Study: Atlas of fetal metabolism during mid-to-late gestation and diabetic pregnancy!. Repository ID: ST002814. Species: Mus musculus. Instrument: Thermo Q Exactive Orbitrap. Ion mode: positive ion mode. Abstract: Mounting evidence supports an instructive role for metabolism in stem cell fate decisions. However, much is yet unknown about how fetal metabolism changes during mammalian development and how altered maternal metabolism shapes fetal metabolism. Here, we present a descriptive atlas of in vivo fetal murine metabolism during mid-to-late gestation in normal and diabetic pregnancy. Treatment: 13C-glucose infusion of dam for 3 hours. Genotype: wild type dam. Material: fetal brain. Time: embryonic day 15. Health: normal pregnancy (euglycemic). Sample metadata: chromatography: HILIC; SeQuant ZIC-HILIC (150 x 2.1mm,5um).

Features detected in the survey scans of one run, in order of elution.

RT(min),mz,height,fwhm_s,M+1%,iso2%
20.09,264.933,3.7e3,24,-,-
20.09,305.935,3.6e3,35,-,-
20.15,397.907,3.8e3,39,-,-
20.20,212.065,8.5e3,21,-,-
20.20,275.956,4.5e3,74,-,-
20.27,90.111,7.4e3,217,-,-
20.27,187.133,4.0e3,45,-,-
20.27,135.080,4.0e3,77,-,-
20.32,227.063,4.0e3,35,-,-
20.32,116.107,4.0e3,39,-,-
20.32,213.015,3.6e3,21,-,-
20.38,251.978,2.3e4,293,-,-
20.38,179.027,7.0e3,269,-,-
20.38,138.066,4.1e3,91,-,-
20.44,201.973,6.2e3,255,-,-
20.44,313.954,4.6e3,126,-,-
20.44,232.118,4.1e3,73,-,-
20.49,300.922,1.2e4,276,-,-
20.49,223.954,6.2e3,265,-,-
20.49,216.159,4.8e3,147,-,-
20.49,161.999,4.4e3,186,-,-
20.49,160.108,4.0e3,46,-,-
20.49,239.932,4.0e3,77,-,-
20.67,155.990,7.2e3,276,-,-
20.67,207.073,4.2e3,52,-,-
20.79,212.016,3.0e4,32,-,-
20.79,133.097,1.7e4,233,-,-
20.79,212.117,1.0e4,56,-,-
20.79,240.048,6.7e3,262,-,-
20.79,143.011,4.4e3,237,-,-
20.84,212.129,4.3e4,49,-,-
20.84,206.102,4.9e3,213,-,-
20.84,118.073,4.9e3,73,-,-
20.84,538.839,4.4e3,80,-,-
20.84,112.051,4.2e3,59,-,-
20.90,166.064,2.3e4,317,-,-
20.90,288.195,4.6e3,185,-,-
20.96,212.061,4.4e4,73,-,-
20.96,157.028,1.4e4,300,-,-
20.96,218.984,7.4e3,265,-,-
20.96,112.076,4.3e3,45,-,-
21.02,274.993,2.8e4,292,-,-
21.02,165.067,1.7e4,303,-,-
21.02,212.138,1.4e4,52,-,-
21.02,403.937,1.1e4,265,-,-
21.02,189.179,5.3e3,83,-,-
21.02,183.027,3.7e3,35,-,-
21.08,419.914,9.1e3,262,-,-
21.08,258.928,5.2e3,262,-,-
21.08,227.062,4.5e3,25,-,-
21.08,275.956,4.2e3,62,-,-
21.13,271.226,3.8e3,21,-,-
21.25,273.959,5.5e4,289,-,-
21.25,188.175,4.6e4,104,-,-
21.25,160.108,4.7e3,38,-,-
21.25,298.921,4.1e3,41,-,-
21.31,178.968,1.4e4,273,-,-
21.37,212.175,4.9e4,73,-,-
21.37,111.081,4.5e3,59,-,-
21.42,240.998,9.4e3,251,-,-
21.42,304.986,5.2e3,227,-,-
21.42,251.993,4.9e3,237,-,-
21.48,145.019,1.8e4,341,-,-
21.48,277.957,1.2e4,278,-,-
21.48,142.052,8.0e3,290,-,-
21.48,159.102,5.3e3,226,-,-
21.48,186.036,4.8e3,28,-,-
21.54,212.011,4.2e4,17,-,-
21.54,120.024,1.5e4,328,-,-
21.54,156.003,1.3e4,262,-,-
21.54,297.948,5.2e3,188,-,-
21.54,174.076,3.9e3,97,-,-
21.59,195.983,3.4e4,279,-,-
21.59,260.997,1.2e4,265,-,-
21.59,337.940,9.6e3,265,-,-
21.59,437.924,8.2e3,265,-,-
21.59,183.098,7.0e3,269,-,-
21.59,138.070,6.1e3,258,-,-
21.59,212.985,6.0e3,244,-,-
21.59,415.915,4.9e3,149,-,-
21.66,199.996,2.4e4,269,-,-
21.66,335.906,5.5e3,262,-,-
21.66,207.073,4.7e3,83,-,-
21.66,205.118,4.1e3,69,-,-
21.66,178.099,3.6e3,28,-,-
21.71,174.001,3.0e4,269,-,-
21.77,212.179,3.7e4,28,-,-
21.77,342.169,4.3e3,93,-,-
21.77,192.159,4.1e3,100,-,-
21.83,212.127,3.5e4,86,-,-
21.83,269.004,1.5e4,271,-,-
21.83,174.013,9.0e3,248,-,-
21.83,165.070,7.7e3,311,-,-
21.83,125.019,6.7e3,258,-,-
21.83,188.092,5.4e3,317,-,-
21.83,220.177,4.8e3,114,-,-
21.83,164.128,4.5e3,226,-,-
21.88,263.960,6.5e3,248,-,-
21.88,185.153,4.1e3,69,-,-
21.88,180.102,3.9e3,28,-,-
21.94,104.043,3.4e3,41,-,-
22.00,215.973,1.6e4,273,-,-
22.00,100.025,7.1e3,273,-,-
22.00,212.121,7.1e3,55,-,-
22.00,124.004,6.9e3,269,-,-
22.00,260.943,5.2e3,206,-,-
22.00,397.906,3.6e3,34,-,-
22.00,224.941,3.6e3,59,-,-
22.05,247.983,2.0e4,265,-,-
22.12,197.017,8.9e4,289,-,-
22.12,173.017,3.4e4,265,-,-
22.12,203.006,1.1e4,269,-,-
22.12,245.019,1.0e4,269,-,-
22.12,162.045,1.0e4,331,-,-
22.12,282.972,1.0e4,201,-,-
22.12,143.030,8.5e3,177,-,-
22.12,222.946,8.2e3,273,-,-
22.12,159.007,8.1e3,195,-,-
22.12,375.924,7.5e3,255,-,-
22.12,259.962,7.3e3,265,-,-
22.12,123.007,6.6e3,269,-,-
22.12,282.924,6.1e3,244,-,-
22.12,84.045,4.6e3,118,-,-
22.12,124.044,4.5e3,55,-,-
22.12,161.092,4.2e3,38,-,-
22.12,189.123,4.1e3,89,-,-
22.12,445.054,3.9e3,31,-,-
22.12,166.049,3.4e3,28,-,-
22.17,182.023,7.4e4,272,5,-
22.17,233.967,1.8e4,289,-,-
22.17,95.040,1.4e4,251,-,-
22.17,203.993,1.2e4,265,-,-
22.17,199.980,1.1e4,276,-,-
22.17,325.960,1.0e4,269,-,-
22.17,219.971,9.2e3,262,-,-
22.17,188.024,5.7e3,149,-,-
22.17,196.039,5.3e3,202,-,-
22.17,176.128,4.8e3,237,-,-
22.17,319.929,4.8e3,21,-,-
22.17,171.089,4.7e3,28,-,-
22.17,88.058,4.6e3,128,-,-
22.17,127.075,4.2e3,62,-,-
22.17,171.959,3.9e3,58,-,-
22.17,199.006,3.9e3,52,-,-
22.23,250.994,4.3e4,282,-,-
22.23,139.029,1.2e4,240,-,-
22.23,164.024,5.5e3,118,-,-
22.29,119.040,1.3e5,320,-,-
22.29,97.992,4.8e4,293,-,-
22.29,121.019,2.8e4,230,-,-
22.29,163.029,1.9e4,325,-,-
22.29,216.048,1.3e4,273,-,-
22.29,453.902,9.2e3,272,-,-
22.29,281.970,7.5e3,255,-,-
22.29,223.050,6.2e3,280,-,-
22.29,217.007,6.1e3,255,-,-
22.29,191.027,5.1e3,188,-,-
22.29,201.030,4.5e3,97,-,-
22.29,112.051,4.4e3,76,-,-
22.29,201.993,4.1e3,14,-,-
22.29,370.233,3.5e3,21,-,-
22.34,212.062,4.5e4,45,-,-
22.34,180.086,6.8e3,287,-,-
22.34,118.006,6.0e3,262,-,-
22.34,227.062,4.5e3,62,-,-
22.40,341.937,6.1e3,248,-,-
22.40,100.040,3.9e3,31,-,-
22.46,137.081,3.8e3,34,-,-
22.51,140.997,1.9e4,276,-,-
22.51,198.097,1.1e4,82,-,-
22.51,195.977,1.0e4,117,-,-
22.51,82.014,7.2e3,287,-,-
22.51,224.075,5.0e3,89,-,-
22.58,166.046,1.0e5,279,12,14
22.58,116.002,8.0e3,273,-,-
22.58,155.982,6.5e3,237,-,-
22.58,186.036,5.7e3,38,-,-
22.58,187.945,5.3e3,28,-,-
22.58,101.060,5.1e3,69,-,-
22.63,139.018,1.7e5,310,5,-
22.63,141.051,6.5e4,297,-,-
22.63,135.067,4.0e4,246,-,-
22.63,197.008,2.5e4,244,-,-
22.63,239.964,1.9e4,265,-,-
22.63,96.958,1.8e4,276,-,-
22.63,125.038,1.6e4,304,-,-
22.63,124.041,1.4e4,307,-,-
22.63,313.000,1.2e4,149,-,-
22.63,304.936,1.1e4,265,-,-
22.63,143.048,1.0e4,280,-,-
22.63,223.986,9.5e3,269,-,-
22.63,261.945,9.0e3,269,-,-
22.63,284.987,8.5e3,251,-,-
22.63,220.919,8.3e3,265,-,-
22.63,219.989,5.7e3,258,-,-
22.63,153.958,5.0e3,17,-,-
22.63,139.982,4.9e3,48,-,-
22.63,226.097,3.9e3,21,-,-
22.63,277.087,3.5e3,21,-,-
22.69,122.006,5.8e4,282,-,-
22.69,137.984,5.3e4,282,-,-
22.69,120.972,4.8e4,283,-,-
22.69,162.929,4.1e4,282,-,-
22.69,124.097,2.8e4,889,-,-
22.69,275.090,2.6e4,250,-,-
22.69,274.056,2.3e4,268,-,-
22.69,136.950,2.1e4,279,-,-
22.69,291.068,2.1e4,215,-,-
22.69,163.033,2.0e4,286,-,-
22.69,260.912,7.2e3,262,-,-
22.69,182.029,6.5e3,251,-,-
22.75,257.153,9.1e4,286,-,-
22.75,212.108,1.8e4,271,-,-
22.75,290.034,1.6e4,268,-,-
22.80,212.175,7.1e4,20,-,-
22.80,284.196,4.1e4,59,-,-
22.80,339.263,3.5e4,20,-,-
22.80,438.378,1.8e4,27,-,-
22.80,394.352,1.7e4,27,-,-
22.80,428.274,1.4e4,34,-,-
22.80,212.111,1.1e4,100,-,-
22.80,187.133,8.2e3,14,-,-
22.86,290.268,1.4e5,24,20,-
22.86,415.210,8.6e4,27,28,-
22.86,212.062,7.3e4,17,-,-
22.86,212.011,4.5e4,59,-,-
22.86,351.937,3.7e4,285,-,-
22.86,212.103,3.3e4,37,-,-
22.86,293.222,2.3e4,24,-,-
22.86,313.189,2.0e4,20,-,-
22.86,452.880,1.7e4,23,-,-
22.86,294.206,1.6e4,20,-,-
22.86,350.326,1.5e4,30,-,-
22.86,212.078,1.5e4,55,-,-
22.86,212.033,1.5e4,37,-,-
22.86,306.299,1.3e4,20,-,-
22.86,283.263,1.2e4,17,-,-
22.86,202.068,1.2e4,61,-,-
22.86,482.404,1.1e4,24,-,-
22.86,126.053,1.0e4,20,-,-
22.86,311.944,1.0e4,24,-,-
22.91,279.158,2.1e5,23,16,-
22.91,278.211,1.6e5,23,18,-
22.91,149.023,1.6e5,23,10,-
22.91,432.237,1.3e5,27,29,-
22.91,295.237,7.8e4,20,19,-
22.91,330.169,5.6e4,23,21,-
22.91,122.081,5.1e4,55,-,-
22.91,209.069,4.1e4,37,-,-
22.91,346.981,4.1e4,257,-,-
22.91,272.258,3.9e4,23,-,-
22.91,447.913,3.8e4,17,-,-
22.91,222.148,3.8e4,23,-,-
22.91,304.247,3.6e4,27,-,-
22.91,200.164,3.3e4,30,-,-
22.91,449.911,3.3e4,17,-,-
22.91,256.058,3.2e4,41,-,-
22.91,332.279,3.2e4,23,-,-
22.91,318.299,3.1e4,20,-,-
22.91,258.242,3.1e4,23,-,-
22.91,244.227,3.0e4,23,-,-
22.91,430.887,3.0e4,17,-,-
22.91,300.289,2.9e4,20,-,-
22.91,432.884,2.9e4,17,-,-
22.91,288.253,2.8e4,27,-,-
22.91,315.252,2.7e4,23,-,-
22.91,267.206,2.5e4,20,-,-
22.91,378.900,2.3e4,30,-,-
22.91,166.086,2.3e4,27,-,-
22.91,258.206,2.3e4,30,-,-
22.91,418.892,2.3e4,24,-,-
22.91,353.266,2.2e4,17,-,-
22.91,370.981,2.1e4,30,-,-
22.91,374.902,2.1e4,41,-,-
22.91,256.226,2.1e4,23,-,-
22.91,445.917,1.9e4,17,-,-
22.91,381.296,1.9e4,20,-,-
22.91,262.237,1.8e4,27,-,-
22.91,211.169,1.8e4,27,-,-
22.91,173.128,1.8e4,193,-,-
22.91,230.211,1.7e4,20,-,-
22.91,297.159,1.7e4,27,-,-
22.91,316.284,1.6e4,23,-,-
22.91,428.890,1.6e4,14,-,-
22.91,310.200,1.6e4,23,-,-
22.91,316.188,1.6e4,20,-,-
22.91,373.944,1.6e4,41,-,-
22.91,348.310,1.5e4,17,-,-
22.91,376.341,1.5e4,27,-,-
22.91,257.221,1.5e4,20,-,-
22.91,545.998,1.4e4,34,-,-
22.91,315.149,1.4e4,23,-,-
22.91,286.274,1.4e4,20,-,-
22.91,91.055,1.3e4,23,-,-
22.91,255.231,1.2e4,37,-,-
22.91,328.201,1.2e4,20,-,-
22.91,265.190,1.2e4,17,-,-
22.91,241.216,1.2e4,13,-,-
22.91,242.211,1.2e4,14,-,-
22.91,268.190,1.2e4,23,-,-
22.91,232.190,1.1e4,14,-,-
22.91,166.975,1.1e4,37,-,-
22.91,424.362,1.1e4,17,-,-
22.91,188.164,1.1e4,20,-,-
22.91,327.227,1.0e4,14,-,-
22.91,240.195,1.0e4,17,-,-
22.91,408.368,1.0e4,17,-,-
22.91,358.200,9.6e3,14,-,-
22.91,243.137,9.5e3,27,-,-
22.91,223.169,9.4e3,17,-,-
22.91,190.144,9.2e3,211,-,-
22.91,352.971,8.3e3,23,-,-
22.91,287.221,8.1e3,20,-,-
22.91,251.127,7.8e3,23,-,-
22.96,117.070,1.0e5,23,-,-
22.96,238.180,1.0e5,23,13,-
22.96,158.154,8.7e4,23,12,-
22.96,250.050,7.8e4,37,-,-
22.96,228.232,6.1e4,20,-,-
22.96,200.201,4.8e4,20,-,-
22.96,224.201,4.4e4,20,-,-
22.96,220.169,3.6e4,17,-,-
22.96,186.185,3.3e4,20,-,-
22.96,406.221,3.2e4,27,-,-
22.96,231.116,3.0e4,27,-,-
22.96,214.180,2.9e4,27,-,-
22.96,375.936,2.5e4,27,-,-
22.96,212.081,2.4e4,37,-,-
22.96,330.217,2.3e4,23,-,-
22.96,384.220,2.2e4,23,-,-
22.96,214.216,2.2e4,17,-,-
22.96,162.112,2.2e4,27,-,-
22.96,216.196,2.1e4,23,-,-
22.96,198.185,2.0e4,23,-,-
22.96,261.159,2.0e4,27,-,-
22.96,212.136,2.0e4,37,-,-
22.96,161.096,1.9e4,27,-,-
22.96,234.185,1.8e4,23,-,-
22.96,194.154,1.7e4,20,-,-
22.96,246.196,1.7e4,23,-,-
22.96,680.479,1.7e4,20,-,-
22.96,177.127,1.6e4,20,-,-
22.96,174.149,1.6e4,27,-,-
22.96,327.077,1.6e4,20,-,-
22.96,249.185,1.5e4,20,-,-
22.96,222.185,1.3e4,14,-,-
22.96,299.257,1.2e4,30,-,-
22.96,335.157,1.2e4,30,-,-
22.96,201.185,1.2e4,27,-,-
22.96,212.070,1.1e4,27,-,-
22.96,336.325,1.1e4,17,-,-
22.96,388.211,1.0e4,20,-,-
22.96,221.017,1.0e4,41,-,-
22.96,183.138,7.6e3,20,-,-
22.96,204.159,7.5e3,55,-,-
23.02,237.196,2.1e5,23,13,-
23.02,249.196,1.2e5,20,17,-
23.02,256.263,9.3e4,20,18,-
23.02,338.341,7.8e4,20,23,-
23.02,212.178,7.6e4,61,-,-
23.02,250.180,6.4e4,23,20,-
23.02,212.086,6.2e4,44,-,-
23.02,172.169,5.2e4,23,-,-
23.02,210.185,3.8e4,23,-,-
23.02,405.199,3.8e4,27,-,-
23.02,181.133,3.3e4,20,-,-
23.02,370.233,2.5e4,30,-,-
23.02,225.196,2.3e4,23,-,-
23.02,423.248,2.3e4,27,-,-
23.02,144.138,2.1e4,23,-,-
23.02,251.175,1.9e4,20,-,-
23.02,353.206,1.9e4,27,-,-
23.02,201.159,1.8e4,30,-,-
23.02,242.247,1.8e4,17,-,-
23.02,226.180,1.7e4,23,-,-
23.02,240.170,1.7e4,27,-,-
23.02,219.098,1.7e4,17,-,-
23.02,219.047,1.7e4,17,-,-
23.02,241.085,1.7e4,23,-,-
23.02,230.117,1.6e4,24,-,-
23.02,165.102,1.5e4,23,-,-
23.02,223.180,1.5e4,13,-,-
23.02,146.117,1.5e4,30,-,-
23.02,284.294,1.5e4,24,-,-
23.02,182.117,1.4e4,30,-,-
23.02,336.180,1.4e4,27,-,-
23.02,156.138,1.3e4,30,-,-
23.02,318.938,1.3e4,41,-,-
23.02,212.140,1.3e4,41,-,-
23.02,313.982,1.2e4,99,-,-
23.02,264.207,1.2e4,17,-,-
23.02,170.154,1.2e4,24,-,-
23.02,236.164,1.1e4,14,-,-
23.02,178.122,1.0e4,14,-,-
23.02,270.279,9.6e3,14,-,-
23.02,331.201,9.5e3,20,-,-
23.02,119.086,9.5e3,30,-,-
23.02,310.309,9.3e3,13,-,-
23.02,135.080,8.9e3,34,-,-
23.02,150.076,7.6e3,423,-,-
